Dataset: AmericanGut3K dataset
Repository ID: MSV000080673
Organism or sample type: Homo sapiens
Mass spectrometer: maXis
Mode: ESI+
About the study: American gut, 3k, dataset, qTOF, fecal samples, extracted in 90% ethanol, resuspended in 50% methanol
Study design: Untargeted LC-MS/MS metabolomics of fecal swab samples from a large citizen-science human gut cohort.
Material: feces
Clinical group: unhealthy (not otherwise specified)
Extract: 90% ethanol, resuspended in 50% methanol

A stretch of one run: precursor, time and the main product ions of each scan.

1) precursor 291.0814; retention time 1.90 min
>20% at m/z 291.0800, 289.0897, 243.1513.
5-20% at m/z 289.1735, 271.1327, 271.1019, 265.0940, 232.9339, 207.0552, 163.0308.

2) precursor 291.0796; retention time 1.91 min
>20% at m/z 291.0800, 289.0915, 151.0288.
5-20% at m/z 271.1071, 265.1063, 231.0851, 178.9986, 140.0481, 138.0594, 115.0094.

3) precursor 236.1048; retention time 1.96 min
>20% at m/z 236.1033, 218.0927.
5-20% at m/z 215.8423, 209.0141, 199.0544, 190.0468, 162.0666, 150.0556, 132.0523, 120.9504.

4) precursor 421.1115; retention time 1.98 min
>20% at m/z 421.1119.
5-20% at m/z 419.0885, 400.0953, 302.0068, 294.0263, 287.1023, 220.0986, 201.0854, 177.0463, 152.9904.

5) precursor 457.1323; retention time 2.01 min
>20% at m/z 457.1350.
5-20% at m/z 455.1087, 454.2226, 437.1990, 435.0734, 422.9576, 393.0843, 294.1395, 223.0715, 195.0766.

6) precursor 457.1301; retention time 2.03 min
>20% at m/z 457.1322.
5-20% at m/z 437.2039, 420.1761, 341.1539, 293.6768, 262.1303, 262.0414, 223.0765, 182.9701, 116.0715.

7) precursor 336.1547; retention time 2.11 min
>20% at m/z 320.1496, 318.1422, 282.0762, 276.1334, 259.1245, 258.1290, 253.1193, 246.1266, 185.0274, 126.1025.

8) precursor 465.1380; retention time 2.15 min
>20% at m/z 465.1393.
5-20% at m/z 462.2163, 462.1461, 348.1910, 319.1300, 283.1193, 219.1248, 206.0901, 119.0061, 84.0789.

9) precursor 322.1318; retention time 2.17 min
>20% at m/z 322.1348, 320.1394.
5-20% at m/z 315.0642, 303.1318, 299.0112, 298.1451, 283.1793, 225.0625, 197.0288, 181.0314.

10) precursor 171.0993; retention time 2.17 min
>20% at m/z 171.0988.
5-20% at m/z 167.9878, 155.9706, 148.0193, 145.0787, 130.0869, 128.9776, 114.0330, 107.0470, 98.9767.

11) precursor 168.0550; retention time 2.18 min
>20% at m/z 168.0564.
5-20% at m/z 165.0738, 163.0345, 155.0468, 148.0560, 146.0463, 143.9963, 134.0308, 126.0485, 84.9591.

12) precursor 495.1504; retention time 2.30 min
>20% at m/z 495.1490.
5-20% at m/z 493.1159, 485.6791, 463.1515, 458.1698, 389.7361, 267.1097, 209.1328, 183.0719, 153.0634.

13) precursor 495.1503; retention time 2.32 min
>20% at m/z 495.1485.
5-20% at m/z 493.1981, 435.2306, 415.2095, 415.1759, 384.7535, 376.1942, 375.2002, 137.0488, 117.0405.

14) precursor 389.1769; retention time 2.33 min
>20% at m/z 389.1754.
5-20% at m/z 387.1909, 371.2287, 307.1804, 278.1107, 273.1129, 270.0288, 219.1136, 159.1356, 150.0952.

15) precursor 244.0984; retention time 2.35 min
>20% at m/z 244.0986.
5-20% at m/z 227.1257, 208.1723, 205.0514, 140.0531, 131.1190, 107.0473, 103.0518, 96.0469, 84.0785.

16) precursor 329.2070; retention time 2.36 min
>20% at m/z 327.2016, 177.1118, 133.0854, 89.0591.
5-20% at m/z 283.1732, 239.1454, 221.1389, 178.1157, 134.0890, 90.0626.

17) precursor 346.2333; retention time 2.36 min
>20% at m/z 328.2045, 327.2016, 133.0858, 89.0591.
5-20% at m/z 344.2273, 329.2057, 221.1381, 183.0788, 177.1126.
<5% at m/z 134.0892.

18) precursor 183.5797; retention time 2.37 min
>20% at m/z 163.0271, 161.0650, 148.0554, 139.0520.
5-20% at m/z 181.0367, 141.9545, 126.0433, 119.0040, 113.9651, 97.9665.

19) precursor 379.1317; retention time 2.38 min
>20% at m/z 379.1326, 377.1420.
5-20% at m/z 321.1152, 278.0992.
<5% at m/z 322.1303, 265.0702, 251.0788, 248.0396, 207.0573, 183.0783.

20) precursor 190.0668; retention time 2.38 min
>20% at m/z 190.0675, 161.0631, 139.0516.
5-20% at m/z 166.0437, 159.0808, 156.0480, 147.0411, 146.0578, 138.0363.
<5% at m/z 155.0475.

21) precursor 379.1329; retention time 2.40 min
>20% at m/z 379.1338, 377.1431.
5-20% at m/z 320.1375, 319.1384, 277.0977.
<5% at m/z 251.0839, 233.0753, 215.0608, 163.0248, 145.0158.

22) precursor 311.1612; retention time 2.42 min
>20% at m/z 311.1609.
5-20% at m/z 309.1801, 293.1581, 211.1133, 209.1281, 193.0985.
<5% at m/z 295.1603, 278.0985, 240.0573, 112.0406.

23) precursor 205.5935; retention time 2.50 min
>20% at m/z 189.0448, 183.0789, 163.0283, 161.0650, 148.0562.
5-20% at m/z 184.0802, 181.0370, 145.0157, 139.0517, 126.0437.

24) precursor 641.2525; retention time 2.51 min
>20% at m/z 371.2270, 133.0855.
5-20% at m/z 372.2321, 271.0319, 177.1131, 156.0113, 89.0591.
<5% at m/z 373.2354, 221.1367.

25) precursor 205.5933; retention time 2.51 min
>20% at m/z 183.0785, 161.0649.
5-20% at m/z 189.0439, 181.0391, 163.0250, 156.0120, 148.0588, 145.0185, 139.0525, 126.0437.

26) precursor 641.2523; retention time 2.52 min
>20% at m/z 371.2278, 133.0858.
5-20% at m/z 372.2301, 271.0316, 177.1118, 156.0101, 89.0587.
<5% at m/z 327.2021, 283.1809.

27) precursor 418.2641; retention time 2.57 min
>20% at m/z 416.1610, 402.1432, 399.1919, 363.1581, 357.2072, 279.1360, 241.0996, 191.0656, 89.0598, 87.0434.

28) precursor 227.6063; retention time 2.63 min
>20% at m/z 207.0541, 205.0920, 183.0782, 163.0281, 161.0654, 139.0518.
5-20% at m/z 189.0434, 174.0711, 145.0160, 126.0440.

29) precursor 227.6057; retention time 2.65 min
>20% at m/z 207.0547, 205.0912, 189.0438, 183.0791, 163.0273, 161.0657, 148.0573.
5-20% at m/z 191.1064, 180.1010, 139.0511.

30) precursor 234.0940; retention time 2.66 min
>20% at m/z 234.0939.
5-20% at m/z 205.0907, 204.0859, 196.0902, 183.0806, 161.0639, 148.0557, 147.0943, 146.0403, 126.0456.

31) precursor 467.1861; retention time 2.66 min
>20% at m/z 467.1888, 465.1959.
5-20% at m/z 407.1880, 293.0929, 233.0671.
<5% at m/z 423.1906, 404.4705, 398.9465, 378.1381, 136.0764.

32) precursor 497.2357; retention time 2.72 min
>20% at m/z 497.2369.
5-20% at m/z 495.2408.
<5% at m/z 305.1588, 277.0992, 265.1043, 261.1374, 252.0453, 177.1094, 155.0677, 89.0608.

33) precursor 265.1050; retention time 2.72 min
>20% at m/z 265.1060.
5-20% at m/z 244.2791, 204.0050, 165.0230, 136.0770, 135.0871, 130.0525, 128.0400, 117.0721, 83.0836.

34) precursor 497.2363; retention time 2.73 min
>20% at m/z 497.2366, 495.2411.
5-20% at m/z 437.2347.

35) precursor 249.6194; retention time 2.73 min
>20% at m/z 233.0700, 227.1054, 207.0542, 205.0921, 183.0777, 163.0290, 161.0670.
5-20% at m/z 189.0423, 181.0401, 145.0175.

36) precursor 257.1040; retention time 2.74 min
>20% at m/z 257.1039, 235.0837, 234.0937, 147.0368, 89.0591.
5-20% at m/z 225.0888, 182.0517, 179.0027, 160.0473, 138.0346.

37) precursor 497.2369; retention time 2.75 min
>20% at m/z 495.2415.
5-20% at m/z 497.2381, 437.2361.

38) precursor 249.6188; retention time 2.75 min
>20% at m/z 227.1035, 207.0551, 183.0783, 163.0295, 161.0667.
5-20% at m/z 233.0703, 228.1086, 205.0918, 189.0455, 181.0426.

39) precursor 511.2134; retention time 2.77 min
>20% at m/z 511.2137, 509.2201.
5-20% at m/z 451.2172.
<5% at m/z 509.5729, 494.2092, 452.2171, 396.1501, 393.2060, 181.0531.

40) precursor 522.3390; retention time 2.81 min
>20% at m/z 520.3329, 504.3093, 503.3059, 177.1124, 133.0857, 89.0590.
5-20% at m/z 522.3381, 271.1302, 221.1386.
<5% at m/z 505.3131.

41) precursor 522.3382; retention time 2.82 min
>20% at m/z 520.3329, 504.3094, 503.3066, 177.1122, 133.0859, 89.0592.
5-20% at m/z 522.3400, 505.3116, 271.1309, 221.1387.

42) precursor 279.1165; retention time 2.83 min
>20% at m/z 279.1184, 249.0415, 182.0623, 179.0001, 147.0374.
5-20% at m/z 257.1076, 205.0169, 204.0701, 160.0443, 138.0340.

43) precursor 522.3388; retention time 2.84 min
>20% at m/z 520.3325, 504.3099, 503.3058, 177.1123, 133.0857, 89.0590.
5-20% at m/z 221.1380.
<5% at m/z 522.3398, 505.3101, 265.1640.

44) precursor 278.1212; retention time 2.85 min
>20% at m/z 278.1198, 177.0587, 146.0429.
5-20% at m/z 231.0994, 227.1064, 205.0880, 184.0802, 183.0801, 161.0630, 139.0336.

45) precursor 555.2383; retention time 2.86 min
>20% at m/z 555.2419, 553.2455.
5-20% at m/z 553.1596, 495.2406, 470.1924, 401.1325, 363.1545, 261.1237, 213.0863, 207.0610.

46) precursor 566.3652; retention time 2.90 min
>20% at m/z 564.3596, 547.3324, 133.0859, 89.0592.
5-20% at m/z 566.3651, 548.3357, 221.1380, 177.1123.
<5% at m/z 549.3393, 293.1443.

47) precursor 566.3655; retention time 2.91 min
>20% at m/z 564.3594, 547.3322, 133.0857, 89.0591.
5-20% at m/z 566.3645, 548.3362, 177.1124.
<5% at m/z 549.3389, 221.1383.

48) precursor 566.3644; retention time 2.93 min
>20% at m/z 564.3594, 547.3327, 133.0855, 89.0592.
5-20% at m/z 548.3350, 177.1123.
<5% at m/z 566.3643, 221.1373, 134.0888.

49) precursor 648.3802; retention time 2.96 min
>20% at m/z 648.3806, 632.3599, 631.3497.
5-20% at m/z 177.1142, 133.0853, 99.0454, 89.0583.
<5% at m/z 125.0627, 111.0419, 87.0414.

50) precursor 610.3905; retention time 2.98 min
>20% at m/z 608.3856, 591.3586, 133.0855, 89.0591.
5-20% at m/z 610.3906, 592.3610, 177.1116.
<5% at m/z 593.3638.

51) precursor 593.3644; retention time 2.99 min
>20% at m/z 591.3596, 177.1119, 133.0854, 89.0591.
5-20% at m/z 547.3309, 309.1905, 265.1649, 221.1385, 134.0889, 87.0428.

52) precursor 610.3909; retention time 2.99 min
>20% at m/z 608.3851, 591.3594, 133.0856, 89.0591.
5-20% at m/z 610.3899, 592.3613, 177.1118.
<5% at m/z 221.1388.

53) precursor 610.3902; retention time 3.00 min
>20% at m/z 608.3856, 591.3596, 133.0855, 89.0590.
5-20% at m/z 610.3931, 592.3643, 177.1132.

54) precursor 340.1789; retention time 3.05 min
>20% at m/z 340.1793.
5-20% at m/z 338.1725.
<5% at m/z 338.6729, 337.6734, 316.1612, 177.1100, 166.0903, 133.0844, 89.0596.

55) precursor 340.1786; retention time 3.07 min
>20% at m/z 340.1790.
5-20% at m/z 338.1742.
<5% at m/z 338.6754, 337.6730, 337.1640, 329.6890, 233.0637, 144.0821, 133.0889, 89.0586.

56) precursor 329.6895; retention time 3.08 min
>20% at m/z 188.1011, 177.1122, 166.0901, 144.0783, 133.0843, 89.0594.
5-20% at m/z 283.1749, 232.1294, 221.1398, 210.1194.

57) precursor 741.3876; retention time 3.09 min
>20% at m/z 741.3877.
<5% at m/z 739.4276, 738.4399, 737.4355, 721.4139, 133.0853, 87.0424.

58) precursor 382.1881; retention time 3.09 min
>20% at m/z 382.1899.
<5% at m/z 380.1969, 379.6735, 371.7099, 347.1593, 219.1215, 177.1125, 133.0860, 89.0584, 83.0517.

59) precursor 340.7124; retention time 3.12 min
>20% at m/z 177.1124, 155.0991, 133.0856, 102.0672, 89.0590.
5-20% at m/z 221.1371, 199.1248, 146.0944, 124.0806, 80.0545.

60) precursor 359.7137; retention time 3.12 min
>20% at m/z 351.2047, 337.1707, 210.1170, 188.1036, 177.1126, 166.0912, 144.0763, 133.0858, 89.0591.
5-20% at m/z 277.0987.

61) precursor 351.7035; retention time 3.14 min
>20% at m/z 210.1162, 188.1040, 177.1106, 166.0907, 144.0774, 133.0855, 89.0592.
5-20% at m/z 175.0930, 131.0685, 90.0619.

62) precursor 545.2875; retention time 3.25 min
>20% at m/z 545.2874, 542.2766.
5-20% at m/z 543.2841, 542.7769, 534.8007, 534.2964, 349.1844, 217.1062, 133.0855, 89.0594.

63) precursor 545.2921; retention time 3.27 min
>20% at m/z 545.2860, 542.2799, 133.0856, 89.0587.
5-20% at m/z 543.2875, 542.7830, 534.7937, 534.2966, 177.1123, 87.0428.

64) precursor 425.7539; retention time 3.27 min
>20% at m/z 417.7430, 417.2400, 232.1297, 210.1156, 188.1057, 177.1120, 166.0895, 144.0781, 133.0854, 89.0587.

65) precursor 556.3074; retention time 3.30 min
>20% at m/z 556.3062, 545.8195, 437.2368, 393.2089, 349.1829, 243.1242, 217.1064, 177.1113, 133.0857, 89.0585.

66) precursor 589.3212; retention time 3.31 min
>20% at m/z 589.3135, 586.3048.
5-20% at m/z 587.3174, 586.8064, 579.3242, 578.8244, 578.3244, 177.1113, 133.0856, 89.0589.

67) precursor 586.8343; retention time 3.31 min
>20% at m/z 579.3263, 578.8257, 578.3220, 133.0858, 89.0589.
5-20% at m/z 481.2609, 393.2083, 349.1841, 217.1063, 177.1104.

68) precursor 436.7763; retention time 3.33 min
>20% at m/z 221.1385, 177.1124, 144.0777, 133.0858, 89.0587.
5-20% at m/z 435.2217, 210.1169, 199.1256, 188.1034, 166.0905.

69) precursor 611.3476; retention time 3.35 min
>20% at m/z 609.3209, 608.8214, 608.3170, 601.3428, 600.8374, 600.3362, 177.1119, 133.0856, 89.0590.
5-20% at m/z 437.2383.

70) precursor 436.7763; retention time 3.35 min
>20% at m/z 199.1254, 177.1119, 166.0910, 133.0858, 89.0596.
5-20% at m/z 221.1374, 155.0999, 103.0400, 102.0672, 87.0405.

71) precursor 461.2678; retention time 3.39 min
>20% at m/z 221.1367, 188.1069, 177.1125, 144.0779, 133.0845, 89.0595.
5-20% at m/z 254.1409, 210.1176, 199.1262, 166.0922.

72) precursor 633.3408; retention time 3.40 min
>20% at m/z 633.3401, 630.3322, 622.3492.
5-20% at m/z 631.3452, 630.8373, 623.3528, 622.8491, 177.1115, 133.0855, 89.0590.

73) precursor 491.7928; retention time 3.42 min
>20% at m/z 483.7790, 483.2790, 232.1304, 210.1159, 188.1024, 177.1129, 166.0886, 144.0769, 133.0848, 89.0597.

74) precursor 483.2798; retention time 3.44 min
>20% at m/z 349.1409, 345.1472, 210.1185, 177.1125, 166.0882, 144.0776, 133.0849, 89.0594.
5-20% at m/z 481.2657, 199.1238.

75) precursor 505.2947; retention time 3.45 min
>20% at m/z 232.1292, 221.1398, 210.1165, 188.1035, 177.1125, 166.0906, 144.0769, 133.0853, 89.0590.
5-20% at m/z 243.1534.

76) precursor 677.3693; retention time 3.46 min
>20% at m/z 677.3653, 674.8640, 674.3585.
5-20% at m/z 675.3622, 667.3749, 666.8774, 666.3756, 177.1112, 133.0851, 89.0586.

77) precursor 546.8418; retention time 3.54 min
>20% at m/z 545.2867, 221.1389, 177.1129, 166.0903, 133.0857, 89.0587.
5-20% at m/z 254.1407, 243.1520, 232.1280, 188.1026.

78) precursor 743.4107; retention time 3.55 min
>20% at m/z 743.4064, 741.4260, 740.9241, 740.4006, 732.9208, 732.4161, 89.0595.
5-20% at m/z 437.2392, 177.1108, 133.0858.

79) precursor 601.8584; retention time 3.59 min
>20% at m/z 601.8568, 599.8785, 593.8505, 593.3472, 591.3694, 590.8669, 232.1301, 177.1121, 133.0854, 89.0593.

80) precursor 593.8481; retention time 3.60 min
>20% at m/z 177.1127, 133.0859, 89.0594.
5-20% at m/z 254.1414, 232.1292, 221.1418, 210.1164, 188.1044, 166.0898, 144.0773.

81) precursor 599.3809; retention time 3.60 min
>20% at m/z 599.3782, 593.8536, 593.3465, 591.3625, 590.8674, 276.1543, 221.1416, 177.1112, 133.0857, 89.0596.

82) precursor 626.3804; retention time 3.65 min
>20% at m/z 624.0359, 623.0317, 221.1385, 177.1119, 133.0853, 89.0595.
5-20% at m/z 623.8764, 265.1663, 199.1248, 155.0990.

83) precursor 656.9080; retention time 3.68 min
>20% at m/z 655.3526, 265.1642, 221.1397, 210.1177, 177.1113, 133.0857, 89.0591.
5-20% at m/z 656.9015, 254.1416, 243.1508.

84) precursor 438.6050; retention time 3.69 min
>20% at m/z 188.1039, 177.1118, 166.0902, 133.0858, 102.0674, 89.0590, 80.0531.
5-20% at m/z 155.0988, 144.0745, 111.0711.

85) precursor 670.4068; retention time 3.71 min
>20% at m/z 668.3975, 667.8994, 243.1530, 221.1387, 199.1271, 177.1116, 133.0856, 89.0583.
5-20% at m/z 668.9034, 265.1674.

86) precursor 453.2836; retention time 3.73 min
>20% at m/z 215.1320, 177.1140, 168.1075, 146.0950, 133.0865, 124.0823, 89.0583, 80.0557.
5-20% at m/z 155.0997, 102.0674.

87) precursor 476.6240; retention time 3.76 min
>20% at m/z 221.1370, 177.1114, 155.0998, 133.0858, 124.0818, 102.0676, 89.0593.
5-20% at m/z 199.1261, 146.0933, 131.0731.

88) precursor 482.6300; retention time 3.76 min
>20% at m/z 221.1386, 177.1108, 166.0915, 144.0764, 133.0857, 102.0679, 89.0590.
5-20% at m/z 265.1616, 199.1244, 124.0816.

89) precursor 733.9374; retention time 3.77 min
>20% at m/z 733.9396, 731.4621, 723.4438, 722.9413, 199.1277, 177.1140, 144.0770, 133.0853, 90.0620, 89.0582.

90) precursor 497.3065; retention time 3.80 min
>20% at m/z 221.1368, 215.1292, 177.1121, 144.0752, 133.0870, 89.0583.
5-20% at m/z 265.1669, 155.1013, 87.0433, 80.0548.

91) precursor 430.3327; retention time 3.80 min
>20% at m/z 430.3349.
5-20% at m/z 428.3261, 304.1985, 291.0939, 273.2181, 249.0617, 241.1022, 165.0730, 147.1169, 128.0697.

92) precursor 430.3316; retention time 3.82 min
>20% at m/z 427.7185, 318.7001, 316.1124, 278.0265, 257.2171, 247.1114, 246.0849, 212.0684, 158.0281, 128.0713.

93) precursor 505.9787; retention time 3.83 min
>20% at m/z 177.1107, 155.0993, 133.0857, 124.0797, 89.0591, 87.0425, 80.0549.
5-20% at m/z 199.1237, 131.0691, 102.0673.

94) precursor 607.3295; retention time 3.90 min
>20% at m/z 607.3265, 180.1017.
5-20% at m/z 592.3290, 590.3745, 437.2401, 303.1751, 303.1390, 301.1549, 182.0847, 164.0716.

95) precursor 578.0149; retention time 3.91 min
>20% at m/z 221.1375, 210.1174, 177.1126, 133.0856, 124.0812, 89.0583.
5-20% at m/z 199.1256, 175.0961, 155.0965, 102.0678.

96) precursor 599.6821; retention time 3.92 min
>20% at m/z 232.1314, 221.1376, 215.1296, 210.1183, 188.1028, 177.1128, 166.0888, 133.0876, 124.0802, 89.0578.

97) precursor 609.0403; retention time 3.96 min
>20% at m/z 303.1682, 221.1411, 199.1229, 180.1028, 177.1120, 133.0856, 124.0780, 89.0580, 80.0544.
5-20% at m/z 243.1493.

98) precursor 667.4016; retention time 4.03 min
>20% at m/z 665.3599, 309.1922, 199.1280, 177.1119, 133.0856, 89.0588.
5-20% at m/z 664.4125, 660.7297, 221.1303, 126.0957.

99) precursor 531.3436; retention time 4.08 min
>20% at m/z 531.3456, 461.3077, 460.3074.
5-20% at m/z 462.3091, 442.2967, 415.3047, 414.2996, 155.0992, 133.0845, 89.0589.

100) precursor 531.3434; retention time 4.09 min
>20% at m/z 531.3422, 461.3074, 460.3051.
5-20% at m/z 462.3090, 442.2973, 177.1132, 133.0839.
<5% at m/z 529.3448, 414.3040, 111.0734.

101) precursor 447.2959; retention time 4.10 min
>20% at m/z 447.2955, 429.3200, 428.3160.
5-20% at m/z 430.3282, 271.2055, 128.0706.
<5% at m/z 381.2831, 179.1072, 161.1297, 121.0611.

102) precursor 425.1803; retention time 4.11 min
>20% at m/z 425.1778, 409.2015, 365.1599, 305.1339.
5-20% at m/z 407.2524, 406.3026, 320.9612, 177.0784, 174.1224, 117.0906.

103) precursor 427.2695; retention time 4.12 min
>20% at m/z 427.2677, 425.1753.
5-20% at m/z 425.2902, 371.2582, 365.1571, 262.1563, 233.1554, 182.1307, 180.1028, 163.1157.

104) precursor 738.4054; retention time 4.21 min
>20% at m/z 434.2259, 180.1026.
5-20% at m/z 738.4019, 691.3774, 595.3369, 529.2979, 435.2417, 305.1841, 181.1074, 142.0780.

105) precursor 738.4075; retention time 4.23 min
>20% at m/z 738.4077, 434.2244, 305.1854, 180.1012.
5-20% at m/z 435.2285, 394.2483, 375.2352, 190.0844, 181.0999, 168.1005.

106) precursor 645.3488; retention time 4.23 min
>20% at m/z 180.1029, 124.0804.
5-20% at m/z 643.2976, 528.3392, 527.3193, 435.2087, 342.2088, 305.1858, 181.1092, 133.0858.

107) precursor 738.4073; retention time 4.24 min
>20% at m/z 434.2304, 180.1017.
5-20% at m/z 724.0128, 444.2600, 305.1802, 231.1533, 199.1414, 181.1027, 142.0780.
<5% at m/z 307.1508.

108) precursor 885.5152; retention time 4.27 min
>20% at m/z 885.5115, 883.4815, 760.4293, 635.3371.
5-20% at m/z 882.5104, 761.4354, 636.3304, 510.2696, 344.1663, 343.1646.

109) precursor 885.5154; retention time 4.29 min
>20% at m/z 885.5103, 883.5057, 760.4238, 635.3451.
5-20% at m/z 882.4788, 761.4397, 636.3438, 345.1740, 343.1645, 167.1056.

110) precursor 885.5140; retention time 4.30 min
>20% at m/z 885.5155, 635.3453, 343.1664.
5-20% at m/z 883.5038, 882.4909, 761.4316, 760.4265, 636.3533, 510.2584, 323.1891.

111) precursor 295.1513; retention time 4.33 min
>20% at m/z 295.1534.
5-20% at m/z 236.1337, 153.1344, 95.0841.
<5% at m/z 277.2140, 274.1313, 235.1375, 175.1069, 154.1364, 93.0749.

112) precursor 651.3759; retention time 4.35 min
>20% at m/z 651.3740, 526.2891, 323.1813, 234.1136.
5-20% at m/z 649.3275, 591.3573, 527.2857, 466.2713, 343.1641, 133.0867.

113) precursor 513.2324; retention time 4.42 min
>20% at m/z 513.2324.
5-20% at m/z 511.3415, 511.2347, 504.2554, 457.3416, 451.2367, 361.2388, 191.1473, 149.1322, 131.0723.

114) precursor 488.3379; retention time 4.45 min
>20% at m/z 488.3404, 428.3117.
5-20% at m/z 486.3209, 441.3028, 431.3329, 430.3256, 381.2802, 271.2047, 161.1326, 161.0955.

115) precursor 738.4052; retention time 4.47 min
>20% at m/z 180.1024.
5-20% at m/z 738.4006, 736.4239, 452.8110, 435.2390, 434.2180, 432.2029, 305.1873, 266.1724, 183.1409.

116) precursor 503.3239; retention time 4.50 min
>20% at m/z 503.3202.
5-20% at m/z 501.3196, 501.2869, 277.2210, 246.0036, 219.9601, 213.1687, 205.1070, 133.1011, 83.0481.

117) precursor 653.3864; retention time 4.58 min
>20% at m/z 361.2117, 236.1273.
5-20% at m/z 633.4442, 487.2794, 398.3428, 362.2088, 293.1869, 237.1294, 177.1114, 166.0915.

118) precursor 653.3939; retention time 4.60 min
>20% at m/z 361.2112, 236.1295, 176.1059.
5-20% at m/z 362.2188, 239.1631, 237.1307, 194.1185, 133.0865, 124.0789, 89.0620.
